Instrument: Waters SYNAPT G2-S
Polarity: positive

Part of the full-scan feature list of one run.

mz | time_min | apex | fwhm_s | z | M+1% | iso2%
297.217 | 5.74 | 8.0e2 | 29 | - | - | -
441.237 | 5.82 | 2.5e3 | 22 | - | - | -
323.195 | 5.82 | 2.2e3 | 62 | - | - | -
439.288 | 5.82 | 1.1e3 | 24 | - | - | -
451.134 | 5.82 | 1.0e3 | 42 | - | - | -
580.322 | 5.82 | 8.6e2 | 26 | - | - | -
681.238 | 5.88 | 5.1e3 | 21 | - | - | -
697.211 | 5.88 | 4.5e3 | 21 | - | - | -
317.062 | 5.88 | 3.0e3 | 21 | - | - | -
287.237 | 5.88 | 2.9e3 | 21 | - | - | -
421.270 | 5.88 | 2.4e3 | 26 | - | - | -
627.289 | 5.88 | 2.3e3 | 17 | - | - | -
335.073 | 5.88 | 2.1e3 | 21 | - | - | -
309.216 | 5.88 | 2.1e3 | 72 | - | - | -
429.086 | 5.88 | 1.9e3 | 93 | - | - | -
429.319 | 5.88 | 1.7e3 | 17 | - | - | -
372.237 | 5.88 | 1.3e3 | 29 | - | - | -
240.268 | 5.88 | 1.1e3 | 62 | - | - | -
263.137 | 5.88 | 1.0e3 | 29 | - | - | -
555.217 | 5.88 | 9.8e2 | 21 | - | - | -
618.101 | 5.88 | 9.7e2 | 46 | - | - | -
375.212 | 5.88 | 7.6e2 | 29 | - | - | -
637.271 | 5.96 | 4.1e3 | 16 | - | - | -
155.010 | 5.96 | 3.2e3 | 24 | - | - | -
161.107 | 5.96 | 2.3e3 | 16 | - | - | -
682.373 | 5.96 | 1.9e3 | 24 | - | - | -
149.060 | 5.96 | 1.9e3 | 54 | - | - | -
166.086 | 5.96 | 1.8e3 | 16 | - | - | -
679.247 | 5.96 | 1.5e3 | 76 | - | - | -
662.261 | 5.96 | 1.4e3 | 26 | - | - | -
310.201 | 5.96 | 1.3e3 | 92 | - | - | -
213.163 | 5.96 | 1.3e3 | 34 | - | - | -
703.307 | 5.96 | 1.2e3 | 45 | - | - | -
159.117 | 5.96 | 1.2e3 | 46 | - | - | -
199.147 | 5.96 | 1.0e3 | 29 | - | - | -
431.274 | 6.02 | 3.5e3 | 34 | - | - | -
165.102 | 6.02 | 2.4e3 | 21 | - | - | -
670.334 | 6.02 | 1.8e3 | 17 | - | - | -
224.128 | 6.02 | 1.3e3 | 50 | - | - | -
526.289 | 6.02 | 1.1e3 | 17 | - | - | -
560.266 | 6.02 | 1.0e3 | 21 | - | - | -
145.101 | 6.02 | 9.1e2 | 33 | - | - | -
231.250 | 6.02 | 8.2e2 | 38 | - | - | -
337.273 | 6.08 | 2.7e3 | 24 | - | - | -
118.086 | 6.08 | 2.7e3 | 83 | - | - | -
646.330 | 6.08 | 2.3e3 | 29 | 1 | 63 | -
633.098 | 6.08 | 1.9e3 | 34 | 1 | 66 | -
598.227 | 6.08 | 1.9e3 | 21 | - | - | -
642.251 | 6.08 | 1.8e3 | 26 | - | - | -
510.175 | 6.08 | 1.7e3 | 16 | - | - | -
322.211 | 6.08 | 1.6e3 | 109 | - | - | -
626.365 | 6.08 | 1.6e3 | 42 | - | - | -
624.348 | 6.08 | 1.5e3 | 46 | - | - | -
631.110 | 6.16 | 4.9e3 | 50 | 1 | 53 | 57
365.156 | 6.16 | 4.0e3 | 114 | - | - | -
164.056 | 6.16 | 3.6e3 | 17 | - | - | -
112.896 | 6.16 | 3.2e3 | 43 | - | - | -
180.149 | 6.16 | 3.0e3 | 17 | - | - | -
266.138 | 6.16 | 3.0e3 | 17 | - | - | -
598.331 | 6.16 | 3.0e3 | 21 | - | - | -
422.124 | 6.16 | 2.6e3 | 17 | - | - | -
466.148 | 6.16 | 2.2e3 | 16 | - | - | -
393.238 | 6.16 | 1.5e3 | 50 | - | - | -
114.893 | 6.16 | 1.5e3 | 38 | - | - | -
762.206 | 6.16 | 1.5e3 | 59 | - | - | -
661.223 | 6.16 | 1.4e3 | 29 | - | - | -
494.187 | 6.16 | 1.4e3 | 79 | - | - | -
246.123 | 6.22 | 3.5e3 | 21 | - | - | -
321.130 | 6.22 | 3.4e3 | 55 | - | - | -
409.181 | 6.22 | 2.6e3 | 117 | - | - | -
277.104 | 6.22 | 2.1e3 | 51 | - | - | -
453.208 | 6.22 | 1.7e3 | 117 | - | - | -
478.260 | 6.22 | 1.6e3 | 22 | - | - | -
599.150 | 6.22 | 1.4e3 | 105 | - | - | -
509.358 | 6.22 | 1.2e3 | 93 | - | - | -
233.078 | 6.22 | 8.9e2 | 43 | - | - | -
106.050 | 6.31 | 4.6e3 | 26 | - | - | -
127.123 | 6.31 | 2.7e3 | 17 | - | - | -
123.055 | 6.31 | 2.1e3 | 26 | - | - | -
585.286 | 6.31 | 2.0e3 | 43 | - | - | -
460.250 | 6.31 | 1.4e3 | 43 | - | - | -
243.133 | 6.31 | 1.4e3 | 24 | - | - | -
782.556 | 6.31 | 1.1e3 | 41 | - | - | -
486.501 | 6.31 | 1.0e3 | 81 | - | - | -
334.337 | 6.31 | 7.8e2 | 55 | - | - | -
508.301 | 6.37 | 5.4e3 | 17 | - | - | -
584.235 | 6.37 | 4.0e3 | 17 | - | - | -
229.154 | 6.37 | 3.0e3 | 41 | - | - | -
568.261 | 6.37 | 2.4e3 | 21 | - | - | -
682.187 | 6.37 | 1.8e3 | 29 | - | - | -
673.218 | 6.37 | 1.8e3 | 55 | - | - | -
244.154 | 6.37 | 1.5e3 | 21 | - | - | -
664.265 | 6.37 | 1.3e3 | 16 | - | - | -
743.237 | 6.37 | 1.0e3 | 29 | - | - | -
807.292 | 6.37 | 9.4e2 | 24 | - | - | -
744.222 | 6.37 | 9.3e2 | 24 | - | - | -
120.019 | 6.45 | 5.5e3 | 17 | - | - | -
269.226 | 6.45 | 5.4e3 | 21 | - | - | -
287.237 | 6.45 | 3.1e3 | 16 | - | - | -
307.069 | 6.45 | 2.2e3 | 26 | - | - | -
327.141 | 6.45 | 9.6e2 | 21 | - | - | -
743.296 | 6.45 | 8.0e2 | 29 | - | - | -
793.172 | 6.45 | 8.0e2 | 64 | - | - | -
619.085 | 6.51 | 6.1e3 | 17 | - | - | -
611.256 | 6.51 | 5.0e3 | 17 | - | - | -
595.281 | 6.51 | 4.5e3 | 55 | - | - | -
235.013 | 6.51 | 2.4e3 | 17 | - | - | -
597.334 | 6.51 | 1.6e3 | 29 | - | - | -
819.397 | 6.51 | 1.3e3 | 21 | - | - | -
835.188 | 6.51 | 1.2e3 | 29 | - | - | -
592.151 | 6.51 | 7.8e2 | 58 | - | - | -
412.282 | 6.57 | 3.1e3 | 16 | - | - | -
328.175 | 6.57 | 2.0e3 | 24 | - | - | -
775.368 | 6.57 | 1.6e3 | 34 | - | - | -
169.098 | 6.57 | 1.2e3 | 54 | - | - | -
504.270 | 6.57 | 1.1e3 | 29 | - | - | -
555.238 | 6.65 | 4.8e3 | 17 | 1 | 21 | -
599.265 | 6.65 | 3.9e3 | 21 | - | - | -
731.341 | 6.65 | 2.7e3 | 21 | - | - | -
687.314 | 6.65 | 2.4e3 | 29 | - | - | -
288.180 | 6.65 | 1.8e3 | 17 | - | - | -
366.160 | 6.65 | 5.9e2 | 46 | - | - | -
467.186 | 6.71 | 5.3e3 | 12 | - | - | -
625.361 | 6.71 | 3.1e3 | 38 | - | - | -
261.127 | 6.71 | 1.0e3 | 34 | - | - | -
642.207 | 6.71 | 9.0e2 | 29 | - | - | -
767.308 | 6.71 | 8.1e2 | 29 | - | - | -
780.547 | 6.71 | 7.5e2 | 29 | - | - | -
308.189 | 6.71 | 7.3e2 | 24 | - | - | -
423.161 | 6.79 | 5.5e3 | 17 | - | - | -
623.344 | 6.79 | 3.7e3 | 12 | - | - | -
149.060 | 6.79 | 2.0e3 | 17 | - | - | -
524.363 | 6.79 | 1.4e3 | 38 | - | - | -
458.344 | 6.79 | 1.0e3 | 17 | - | - | -
523.355 | 6.79 | 8.6e2 | 38 | - | - | -
600.124 | 6.79 | 7.5e2 | 26 | - | - | -
721.254 | 6.79 | 6.6e2 | 17 | - | - | -
379.135 | 6.85 | 6.0e3 | 17 | - | - | -
335.109 | 6.85 | 4.7e3 | 12 | - | - | -
595.346 | 6.85 | 2.9e3 | 12 | - | - | -
141.066 | 6.94 | 4.2e3 | 46 | - | - | -
150.077 | 6.94 | 3.4e3 | 12 | - | - | -
256.097 | 6.94 | 3.4e3 | 16 | - | - | -
267.042 | 6.94 | 2.5e3 | 16 | - | - | -
301.097 | 6.94 | 2.2e3 | 24 | - | - | -
844.524 | 6.94 | 1.0e3 | 24 | - | - | -
133.085 | 6.94 | 7.4e2 | 21 | - | - | -
194.053 | 6.94 | 6.6e2 | 53 | - | - | -
688.205 | 6.94 | 6.4e2 | 38 | - | - | -
155.081 | 7.00 | 5.2e3 | 21 | - | - | -
142.065 | 7.00 | 3.5e3 | 17 | - | - | -
335.064 | 7.00 | 1.7e3 | 24 | - | - | -
813.205 | 7.00 | 1.6e3 | 24 | - | - | -
685.228 | 7.00 | 1.3e3 | 50 | - | - | -
429.237 | 7.00 | 1.1e3 | 46 | - | - | -
539.150 | 7.00 | 1.1e3 | 26 | - | - | -
441.295 | 7.00 | 1.0e3 | 38 | - | - | -
166.950 | 7.00 | 1.0e3 | 33 | - | - | -
683.197 | 7.00 | 9.8e2 | 88 | - | - | -
533.106 | 7.00 | 9.4e2 | 46 | - | - | -
709.127 | 7.00 | 8.0e2 | 43 | - | - | -
763.267 | 7.06 | 3.1e3 | 26 | - | - | -
457.269 | 7.06 | 3.0e3 | 21 | - | - | -
533.176 | 7.06 | 3.0e3 | 43 | - | - | -
701.406 | 7.06 | 2.5e3 | 50 | 1 | 42 | -
600.114 | 7.06 | 2.3e3 | 29 | 1 | 39 | -
783.146 | 7.06 | 1.8e3 | 46 | - | - | -
796.521 | 7.06 | 1.6e3 | 33 | - | - | -
793.258 | 7.06 | 1.4e3 | 21 | - | - | -
785.321 | 7.06 | 1.1e3 | 51 | - | - | -
671.186 | 7.06 | 1.0e3 | 24 | - | - | -
170.165 | 7.06 | 1.0e3 | 46 | - | - | -
837.240 | 7.06 | 9.7e2 | 50 | - | - | -
330.200 | 7.06 | 8.3e2 | 24 | - | - | -
726.228 | 7.06 | 7.9e2 | 21 | - | - | -
439.097 | 7.06 | 6.8e2 | 26 | - | - | -
567.159 | 7.14 | 6.0e3 | 21 | 1 | 39 | -
823.268 | 7.14 | 5.7e3 | 29 | 1 | 44 | -
361.060 | 7.14 | 5.6e3 | 29 | - | - | -
357.248 | 7.14 | 5.1e3 | 17 | - | - | -
278.131 | 7.14 | 4.9e3 | 16 | 1 | 20 | -
249.134 | 7.14 | 4.4e3 | 24 | - | - | -
469.108 | 7.14 | 4.2e3 | 29 | 1 | 30 | -
743.223 | 7.14 | 4.0e3 | 26 | 1 | 25 | -
841.279 | 7.14 | 4.0e3 | 29 | 1 | 38 | -
643.139 | 7.14 | 3.6e3 | 38 | 1 | 38 | -
534.294 | 7.14 | 3.4e3 | 46 | - | - | -
317.070 | 7.14 | 3.4e3 | 24 | - | - | -
381.249 | 7.14 | 3.3e3 | 17 | - | - | -
773.214 | 7.14 | 3.0e3 | 38 | 1 | 34 | -
703.141 | 7.14 | 2.9e3 | 26 | - | - | -
555.124 | 7.14 | 2.6e3 | 26 | - | - | -
529.108 | 7.14 | 2.5e3 | 24 | - | - | -
551.185 | 7.14 | 2.5e3 | 38 | - | - | -
495.122 | 7.14 | 2.4e3 | 29 | - | - | -
721.146 | 7.14 | 2.4e3 | 17 | - | - | -
116.071 | 7.14 | 2.4e3 | 92 | - | - | -
282.050 | 7.14 | 2.3e3 | 29 | - | - | -
112.112 | 7.14 | 2.2e3 | 34 | - | - | -
308.216 | 7.14 | 2.0e3 | 17 | - | - | -
129.139 | 7.14 | 2.0e3 | 21 | - | - | -
691.140 | 7.14 | 2.0e3 | 21 | - | - | -
785.216 | 7.14 | 1.8e3 | 72 | - | - | -
409.280 | 7.14 | 1.7e3 | 17 | - | - | -
200.175 | 7.14 | 1.7e3 | 43 | - | - | -
711.180 | 7.14 | 1.7e3 | 38 | - | - | -
811.269 | 7.14 | 1.7e3 | 21 | - | - | -
237.133 | 7.14 | 1.7e3 | 17 | - | - | -
518.317 | 7.14 | 1.7e3 | 26 | - | - | -
581.175 | 7.14 | 1.6e3 | 29 | - | - | -
747.165 | 7.14 | 1.6e3 | 17 | - | - | -
744.223 | 7.14 | 1.6e3 | 24 | - | - | -
743.177 | 7.14 | 1.5e3 | 21 | - | - | -
673.044 | 7.14 | 1.5e3 | 58 | - | - | -
589.108 | 7.14 | 1.4e3 | 34 | - | - | -
593.175 | 7.14 | 1.4e3 | 26 | - | - | -
657.071 | 7.14 | 1.3e3 | 26 | - | - | -
543.124 | 7.14 | 1.2e3 | 29 | - | - | -
662.154 | 7.14 | 1.2e3 | 50 | - | - | -
499.098 | 7.14 | 1.1e3 | 43 | - | - | -
230.186 | 7.14 | 1.1e3 | 33 | - | - | -
171.149 | 7.14 | 1.0e3 | 42 | - | - | -
178.144 | 7.14 | 9.0e2 | 21 | - | - | -
410.186 | 7.14 | 5.9e2 | 46 | - | - | -
212.978 | 7.20 | 5.0e3 | 17 | - | - | -
593.330 | 7.20 | 4.5e3 | 24 | - | - | -
176.065 | 7.20 | 3.5e3 | 29 | - | - | -
132.102 | 7.20 | 2.6e3 | 24 | - | - | -
302.145 | 7.20 | 1.3e3 | 29 | - | - | -
395.167 | 7.20 | 1.2e3 | 21 | - | - | -
675.098 | 7.20 | 1.0e3 | 53 | - | - | -
823.176 | 7.20 | 9.7e2 | 59 | - | - | -
167.082 | 7.28 | 4.4e3 | 17 | - | - | -
260.053 | 7.28 | 4.3e3 | 17 | - | - | -
226.069 | 7.28 | 2.4e3 | 13 | - | - | -
125.071 | 7.28 | 1.4e3 | 29 | - | - | -
186.077 | 7.28 | 1.3e3 | 13 | - | - | -
301.215 | 7.28 | 1.1e3 | 17 | - | - | -
112.896 | 7.34 | 3.6e3 | 41 | - | - | -
355.262 | 7.34 | 3.4e3 | 12 | - | - | -
759.311 | 7.34 | 2.4e3 | 32 | - | - | -
114.893 | 7.34 | 1.7e3 | 53 | - | - | -
461.253 | 7.34 | 1.3e3 | 15 | - | - | -
373.272 | 7.34 | 9.7e2 | 15 | - | - | -
770.187 | 7.34 | 9.2e2 | 29 | - | - | -
209.009 | 7.34 | 6.3e2 | 32 | - | - | -
177.061 | 7.34 | 5.4e2 | 32 | - | - | -
208.014 | 7.42 | 2.3e3 | 29 | - | - | -
220.118 | 7.48 | 5.9e3 | 12 | - | - | -
218.138 | 7.48 | 4.8e3 | 12 | - | - | -
307.082 | 7.48 | 1.9e3 | 12 | - | - | -
397.085 | 7.54 | 1.4e3 | 20 | - | - | -
375.103 | 7.54 | 1.0e3 | 20 | - | - | -
480.273 | 7.54 | 3.1e2 | 20 | - | - | -
176.875 | 7.62 | 5.8e3 | 37 | - | - | -
153.065 | 7.62 | 5.2e3 | 25 | - | - | -
171.076 | 7.62 | 3.3e3 | 17 | - | - | -
178.873 | 7.62 | 1.7e3 | 29 | - | - | -
101.017 | 7.68 | 5.5e3 | 12 | - | - | -
278.064 | 7.68 | 1.9e3 | 12 | - | - | -
188.005 | 7.68 | 1.1e3 | 17 | - | - | -
392.904 | 7.68 | 5.6e2 | 25 | - | - | -
673.338 | 7.68 | 5.0e2 | 25 | - | - | -
203.139 | 7.76 | 2.7e3 | 13 | - | - | -
133.032 | 7.76 | 2.5e3 | 20 | - | - | -
494.182 | 7.76 | 6.4e2 | 20 | - | - | -
612.168 | 7.76 | 5.9e2 | 41 | - | - | -
515.534 | 7.76 | 5.3e2 | 41 | - | - | -
341.062 | 7.76 | 5.2e2 | 37 | - | - | -
158.117 | 7.82 | 2.5e3 | 32 | - | - | -
520.337 | 7.82 | 1.8e3 | 79 | - | - | -
631.108 | 7.82 | 7.8e2 | 25 | - | - | -
760.575 | 7.82 | 5.1e2 | 33 | - | - | -
768.305 | 7.82 | 4.8e2 | 37 | - | - | -
533.112 | 7.82 | 4.6e2 | 32 | - | - | -
831.231 | 7.82 | 3.8e2 | 33 | - | - | -
439.099 | 7.90 | 5.3e3 | 29 | - | - | -
433.247 | 7.90 | 3.0e3 | 16 | - | - | -
243.094 | 7.90 | 2.0e3 | 20 | - | - | -
806.564 | 7.90 | 1.8e3 | 50 | 1 | 62 | -
497.233 | 7.90 | 9.8e2 | 50 | - | - | -
533.104 | 7.90 | 9.5e2 | 41 | - | - | -
226.180 | 7.90 | 9.5e2 | 42 | - | - | -
281.051 | 7.90 | 8.7e2 | 24 | - | - | -
348.326 | 7.90 | 7.2e2 | 29 | - | - | -
782.574 | 7.90 | 6.2e2 | 37 | - | - | -
141.048 | 7.96 | 5.3e3 | 17 | - | - | -
685.202 | 7.96 | 4.9e3 | 93 | 1 | 66 | -
160.901 | 7.96 | 4.2e3 | 66 | - | - | -
779.147 | 7.96 | 3.6e3 | 21 | 1 | 57 | -
705.128 | 7.96 | 3.3e3 | 24 | 1 | 66 | 56
176.011 | 7.96 | 1.9e3 | 21 | - | - | -
758.566 | 7.96 | 1.7e3 | 58 | - | - | -
522.353 | 7.96 | 1.2e3 | 58 | - | - | -
189.987 | 7.96 | 1.1e3 | 12 | - | - | -
467.170 | 7.96 | 1.0e3 | 50 | - | - | -
178.143 | 7.96 | 9.4e2 | 34 | - | - | -
139.914 | 7.96 | 9.3e2 | 20 | - | - | -
167.997 | 7.96 | 7.7e2 | 20 | - | - | -
655.079 | 7.96 | 7.3e2 | 29 | - | - | -
140.002 | 7.96 | 5.2e2 | 41 | - | - | -
217.105 | 7.96 | 4.7e2 | 21 | - | - | -
717.361 | 7.96 | 4.1e2 | 44 | - | - | -
212.237 | 7.96 | 3.8e2 | 44 | - | - | -
208.170 | 8.02 | 2.7e3 | 46 | - | - | -
209.017 | 8.02 | 1.3e3 | 16 | - | - | -
246.973 | 8.02 | 1.2e3 | 16 | - | - | -
258.278 | 8.02 | 1.2e3 | 50 | - | - | -
144.928 | 8.02 | 1.2e3 | 17 | - | - | -
836.237 | 8.02 | 1.0e3 | 20 | - | - | -
113.000 | 8.02 | 9.8e2 | 16 | - | - | -
260.073 | 8.02 | 9.8e2 | 21 | - | - | -
685.229 | 8.02 | 9.1e2 | 24 | - | - | -
682.206 | 8.02 | 8.3e2 | 29 | - | - | -
169.134 | 8.02 | 7.5e2 | 21 | - | - | -
223.191 | 8.02 | 6.8e2 | 21 | - | - | -
162.900 | 8.02 | 5.5e2 | 49 | - | - | -
133.086 | 8.02 | 5.5e2 | 21 | - | - | -
429.086 | 8.02 | 5.4e2 | 37 | - | - | -
310.127 | 8.10 | 2.9e3 | 41 | - | - | -
230.247 | 8.10 | 2.4e3 | 53 | - | - | -
721.502 | 8.10 | 2.1e3 | 37 | 1 | 39 | -
240.232 | 8.10 | 1.8e3 | 79 | - | - | -
444.162 | 8.10 | 1.7e3 | 21 | - | - | -
477.054 | 8.10 | 1.2e3 | 21 | - | - | -
256.964 | 8.10 | 1.1e3 | 29 | - | - | -
348.322 | 8.10 | 6.9e2 | 41 | - | - | -
366.159 | 8.10 | 5.3e2 | 37 | - | - | -
245.971 | 8.16 | 9.1e2 | 24 | - | - | -
233.062 | 8.24 | 4.9e3 | 29 | - | - | -
273.018 | 8.24 | 4.5e3 | 13 | - | - | -
489.908 | 8.24 | 3.5e3 | 34 | - | - | -
305.123 | 8.24 | 2.1e3 | 34 | - | - | -
475.931 | 8.24 | 1.6e3 | 21 | - | - | -
290.979 | 8.24 | 1.5e3 | 26 | - | - | -
420.011 | 8.24 | 1.3e3 | 21 | - | - | -
212.103 | 8.24 | 1.2e3 | 21 | - | - | -
687.190 | 8.24 | 9.9e2 | 45 | - | - | -
642.919 | 8.30 | 5.4e3 | 29 | - | - | -
674.868 | 8.30 | 5.1e3 | 29 | - | - | -
479.951 | 8.30 | 4.8e3 | 43 | - | - | -
473.934 | 8.30 | 4.6e3 | 34 | - | - | -
636.903 | 8.30 | 3.6e3 | 29 | - | - | -
620.929 | 8.30 | 2.9e3 | 34 | - | - | -
789.914 | 8.30 | 2.3e3 | 38 | - | - | -
457.960 | 8.30 | 2.3e3 | 34 | - | - | -
799.872 | 8.30 | 2.1e3 | 34 | - | - | -
242.158 | 8.30 | 2.1e3 | 17 | - | - | -
626.947 | 8.30 | 2.0e3 | 43 | - | - | -
742.289 | 8.30 | 1.9e3 | 83 | - | - | -
527.873 | 8.30 | 1.9e3 | 21 | - | - | -
673.224 | 8.30 | 1.6e3 | 68 | - | - | -
245.074 | 8.30 | 1.6e3 | 26 | - | - | -
481.946 | 8.30 | 1.1e3 | 38 | - | - | -
292.201 | 8.30 | 1.1e3 | 42 | - | - | -
758.218 | 8.39 | 6.0e3 | 67 | - | - | -
832.237 | 8.39 | 5.7e3 | 46 | 1 | 70 | 58
182.081 | 8.39 | 5.1e3 | 12 | - | - | -
821.864 | 8.39 | 3.8e3 | 26 | - | - | -
805.891 | 8.39 | 3.6e3 | 38 | - | - | -
281.050 | 8.39 | 3.0e3 | 21 | - | - | -
676.864 | 8.39 | 2.5e3 | 26 | - | - | -
638.185 | 8.39 | 2.5e3 | 58 | - | - | -
685.218 | 8.39 | 2.1e3 | 21 | - | - | -
830.225 | 8.39 | 2.1e3 | 26 | - | - | -
134.118 | 8.39 | 2.0e3 | 41 | - | - | -
825.263 | 8.39 | 2.0e3 | 42 | - | - | -
720.260 | 8.39 | 1.6e3 | 50 | 1 | 39 | -
782.148 | 8.39 | 1.4e3 | 45 | - | - | -
633.092 | 8.39 | 1.3e3 | 21 | - | - | -
457.269 | 8.39 | 1.3e3 | 41 | - | - | -
213.207 | 8.39 | 1.2e3 | 34 | - | - | -
796.524 | 8.39 | 1.1e3 | 36 | - | - | -
469.071 | 8.39 | 1.1e3 | 29 | - | - | -
688.197 | 8.39 | 1.1e3 | 50 | - | - | -
844.523 | 8.39 | 9.6e2 | 41 | - | - | -
723.277 | 8.39 | 9.5e2 | 45 | - | - | -
802.340 | 8.39 | 9.2e2 | 29 | - | - | -
467.164 | 8.39 | 9.0e2 | 53 | - | - | -
225.207 | 8.39 | 9.0e2 | 41 | - | - | -
773.943 | 8.39 | 8.6e2 | 21 | - | - | -
759.317 | 8.45 | 4.8e3 | 62 | 1 | 30 | -
660.891 | 8.45 | 3.2e3 | 34 | - | - | -
513.896 | 8.45 | 2.7e3 | 29 | - | - | -
122.071 | 8.45 | 1.2e3 | 29 | - | - | -
243.217 | 8.45 | 1.1e3 | 29 | - | - | -
599.149 | 8.45 | 1.0e3 | 29 | - | - | -
301.144 | 8.51 | 4.4e3 | 43 | - | - | -
129.139 | 8.51 | 3.9e3 | 34 | - | - | -
112.112 | 8.51 | 3.0e3 | 24 | - | - | -
783.900 | 8.51 | 2.5e3 | 34 | - | - | -
326.940 | 8.51 | 2.5e3 | 29 | - | - | -
807.888 | 8.51 | 2.2e3 | 43 | - | - | -
374.230 | 8.51 | 2.0e3 | 24 | - | - | -
652.875 | 8.51 | 1.6e3 | 24 | - | - | -
124.024 | 8.51 | 1.4e3 | 41 | - | - | -
290.206 | 8.51 | 1.4e3 | 26 | - | - | -
638.900 | 8.51 | 1.4e3 | 29 | - | - | -
644.914 | 8.51 | 1.3e3 | 24 | - | - | -
771.182 | 8.51 | 1.3e3 | 46 | - | - | -
